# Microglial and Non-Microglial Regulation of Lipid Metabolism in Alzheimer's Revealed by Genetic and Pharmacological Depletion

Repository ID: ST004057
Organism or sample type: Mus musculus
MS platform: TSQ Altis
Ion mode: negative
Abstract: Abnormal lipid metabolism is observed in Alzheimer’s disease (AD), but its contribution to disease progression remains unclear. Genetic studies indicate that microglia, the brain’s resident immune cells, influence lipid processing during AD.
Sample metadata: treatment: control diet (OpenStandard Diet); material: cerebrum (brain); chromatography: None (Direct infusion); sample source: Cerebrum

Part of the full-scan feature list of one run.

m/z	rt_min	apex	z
608.3	0.18	3.4e4	-
906.8	0.19	9.4e4	-
688.6	0.19	9.0e4	-
609.3	0.19	7.4e4	-
730.7	0.19	7.0e4	-
922.4	0.19	6.5e4	-
605.7	0.19	5.5e4	-
969.8	0.19	5.0e4	-
945.7	0.19	4.9e4	-
896.3	0.19	4.6e4	-
957.6	0.19	4.1e4	-
763.3	0.20	8.4e4	-
528.7	0.20	7.8e4	-
712.2	0.20	7.5e4	-
655.4	0.20	7.4e4	-
942.6	0.20	6.6e4	1
508.4	0.20	6.0e4	-
673.2	0.20	5.8e4	-
930.6	0.20	5.6e4	1
953.1	0.20	5.3e4	-
624.7	0.20	5.0e4	-
902.8	0.20	4.8e4	-
532.0	0.20	4.5e4	-
647.5	0.20	4.4e4	-
989.7	0.20	4.0e4	-
597.6	0.20	3.7e4	-
994.9	0.20	3.7e4	-
875.2	0.20	3.5e4	-
955.4	0.20	3.5e4	-
595.4	0.20	3.4e4	-
681.7	0.21	1.3e5	-
724.9	0.21	9.8e4	-
586.6	0.21	9.2e4	-
738.0	0.21	8.4e4	-
787.3	0.21	8.1e4	-
748.2	0.21	6.8e4	-
939.6	0.21	6.6e4	-
615.6	0.21	6.5e4	-
677.4	0.21	6.3e4	-
672.7	0.21	5.9e4	-
785.4	0.21	5.1e4	-
663.3	0.21	5.1e4	-
912.7	0.21	5.0e4	1
777.2	0.21	4.8e4	-
633.3	0.21	4.1e4	-
932.7	0.21	3.0e4	-
675.2	0.22	7.5e4	-
588.0	0.22	7.1e4	-
714.7	0.22	6.8e4	-
641.2	0.22	5.7e4	-
978.1	0.22	5.7e4	-
758.4	0.22	5.4e4	-
619.0	0.22	5.3e4	-
867.5	0.22	5.0e4	-
933.7	0.22	4.6e4	-
618.3	0.22	4.5e4	-
908.1	0.22	3.8e4	-
994.1	0.22	3.3e4	-
647.1	0.23	1.1e5	-
588.7	0.23	9.6e4	-
896.6	0.23	9.2e4	-
800.5	0.23	7.6e4	-
579.7	0.23	7.2e4	-
793.8	0.23	6.7e4	-
895.5	0.23	6.5e4	-
807.6	0.23	6.1e4	-
672.4	0.23	5.3e4	-
866.1	0.23	5.1e4	-
901.6	0.23	5.1e4	-
637.9	0.23	4.9e4	-
956.1	0.23	4.8e4	-
991.4	0.23	4.4e4	-
697.8	0.23	4.1e4	-
995.8	0.23	4.0e4	-
513.3	0.23	1.2e5	-
590.7	0.23	7.8e4	-
707.0	0.23	7.6e4	-
787.7	0.23	7.5e4	-
713.9	0.23	7.1e4	-
549.6	0.23	6.9e4	-
689.6	0.23	6.7e4	-
806.0	0.23	6.2e4	-
653.7	0.23	6.0e4	-
944.6	0.23	6.0e4	1
871.8	0.23	5.8e4	-
872.9	0.23	5.7e4	-
938.5	0.23	5.7e4	-
935.4	0.23	5.6e4	-
511.9	0.23	4.9e4	-
917.5	0.23	4.3e4	-
718.5	0.24	9.1e4	-
663.8	0.24	7.3e4	-
646.7	0.24	6.8e4	-
813.9	0.24	6.2e4	-
850.9	0.24	6.1e4	-
629.7	0.24	6.0e4	-
698.3	0.24	5.9e4	-
625.5	0.24	5.8e4	-
894.5	0.24	5.7e4	-
694.1	0.24	5.6e4	-
717.5	0.24	5.4e4	-
591.8	0.24	5.1e4	-
940.9	0.24	4.8e4	-
637.1	0.24	4.8e4	-
843.2	0.24	4.3e4	-
799.4	0.24	4.2e4	-
908.9	0.24	4.2e4	-
985.7	0.24	3.7e4	-
654.4	0.25	8.0e4	-
815.8	0.25	7.6e4	-
914.6	0.25	7.5e4	1
648.1	0.25	6.8e4	-
891.9	0.25	6.2e4	-
811.2	0.25	6.1e4	-
854.4	0.25	6.1e4	-
890.2	0.25	5.7e4	-
957.7	0.25	5.0e4	-
954.3	0.25	4.1e4	-
966.1	0.25	4.0e4	-
929.7	0.25	3.5e4	-
758.0	0.26	1.0e5	-
910.0	0.26	6.5e4	-
697.3	0.26	6.2e4	-
960.8	0.26	5.4e4	-
595.5	0.26	5.2e4	-
904.6	0.26	5.2e4	-
967.6	0.26	5.0e4	-
948.7	0.26	4.4e4	-
871.3	0.26	4.3e4	-
881.5	0.27	8.6e4	-
757.2	0.27	8.1e4	-
594.6	0.27	7.3e4	-
667.4	0.27	7.2e4	-
553.5	0.27	7.0e4	-
572.9	0.27	6.9e4	-
609.7	0.27	6.8e4	-
820.0	0.27	6.7e4	-
657.9	0.27	6.3e4	-
626.6	0.27	5.8e4	-
781.6	0.27	5.7e4	-
932.4	0.27	5.3e4	1
981.4	0.27	4.3e4	-
703.2	0.28	9.5e4	-
760.6	0.28	8.8e4	-
879.6	0.28	8.5e4	-
699.6	0.28	8.3e4	-
922.6	0.28	7.6e4	1
649.9	0.28	7.1e4	-
876.8	0.28	7.0e4	-
653.1	0.28	6.7e4	-
941.3	0.28	6.2e4	-
898.5	0.28	5.7e4	-
590.0	0.28	5.6e4	-
826.2	0.28	5.4e4	-
616.3	0.28	5.2e4	-
997.7	0.28	4.1e4	-
508.0	0.28	3.9e4	-
957.0	0.28	3.9e4	-
776.6	0.28	1.3e5	-
678.0	0.28	1.0e5	-
680.2	0.28	1.0e5	1
860.4	0.28	1.0e5	-
684.4	0.28	9.2e4	-
638.6	0.28	8.1e4	-
583.4	0.28	7.3e4	-
594.9	0.28	6.8e4	-
637.6	0.28	6.5e4	-
582.5	0.28	6.2e4	-
892.3	0.28	5.9e4	-
608.1	0.28	5.6e4	-
911.6	0.28	5.3e4	-
621.2	0.28	4.9e4	-
715.0	0.28	4.3e4	-
931.3	0.28	3.5e4	-
713.0	0.29	1.1e5	-
549.8	0.29	8.7e4	-
872.8	0.29	7.3e4	-
618.7	0.29	6.6e4	-
992.7	0.29	6.5e4	-
827.4	0.29	6.5e4	-
656.6	0.29	6.3e4	-
928.7	0.29	6.0e4	-
956.4	0.29	5.7e4	-
987.8	0.29	4.9e4	-
651.3	0.29	4.6e4	-
975.1	0.29	4.4e4	1
961.9	0.29	4.4e4	-
983.0	0.29	3.9e4	-
954.8	0.29	3.6e4	-
765.2	0.30	9.7e4	-
761.4	0.30	9.1e4	-
731.5	0.30	7.0e4	-
700.2	0.30	6.6e4	-
759.7	0.30	6.2e4	-
974.8	0.30	6.0e4	1
798.2	0.30	5.9e4	-
915.4	0.30	5.4e4	-
882.2	0.30	5.3e4	-
912.2	0.30	5.0e4	-
897.9	0.30	4.9e4	-
